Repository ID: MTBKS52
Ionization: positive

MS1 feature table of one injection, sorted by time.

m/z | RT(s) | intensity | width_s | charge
505.435 | 1052 | 2.3e1 | 5 | -
750.622 | 1052 | 2.1e1 | 4 | -
614.540 | 1053 | 6.5e1 | 10 | -
567.544 | 1053 | 6.4e1 | 8 | -
600.539 | 1053 | 6.2e1 | 5 | -
546.483 | 1053 | 5.8e1 | 6 | -
615.543 | 1053 | 5.5e1 | 10 | -
549.497 | 1053 | 5.1e1 | 13 | -
838.798 | 1053 | 4.7e1 | 5 | -
535.486 | 1053 | 4.5e1 | 17 | -
545.453 | 1053 | 2.7e1 | 5 | -
741.843 | 1053 | 2.5e1 | 4 | -
527.529 | 1053 | 2.4e1 | 4 | -
493.428 | 1053 | 2.1e1 | 9 | -
431.909 | 1053 | 1.6e1 | 4 | -
887.757 | 1053 | 1.4e1 | 4 | -
702.666 | 1053 | 6.0e1 | 11 | -
611.610 | 1053 | 4.6e1 | 4 | -
730.688 | 1053 | 4.4e1 | 5 | -
758.727 | 1053 | 3.2e1 | 4 | -
640.654 | 1053 | 3.0e1 | 5 | -
1013.784 | 1053 | 1.8e1 | 5 | -
767.701 | 1053 | 1.5e1 | 4 | -
661.626 | 1054 | 6.0e1 | 4 | -
670.598 | 1054 | 5.9e1 | 4 | -
129.981 | 1054 | 4.5e1 | 8 | -
679.657 | 1054 | 4.2e1 | 5 | -
570.581 | 1054 | 4.0e1 | 5 | -
612.629 | 1054 | 3.8e1 | 4 | -
744.705 | 1054 | 3.2e1 | 5 | -
509.477 | 1054 | 2.8e1 | 5 | -
756.706 | 1054 | 2.5e1 | 2 | -
481.446 | 1054 | 2.0e1 | 8 | -
655.566 | 1054 | 4.4e1 | 3 | -
406.321 | 1054 | 3.7e1 | 6 | -
528.534 | 1054 | 3.7e1 | 12 | -
495.456 | 1054 | 2.8e1 | 6 | -
694.680 | 1055 | 5.5e1 | 6 | -
701.635 | 1055 | 4.1e1 | 3 | -
639.641 | 1055 | 3.4e1 | 3 | -
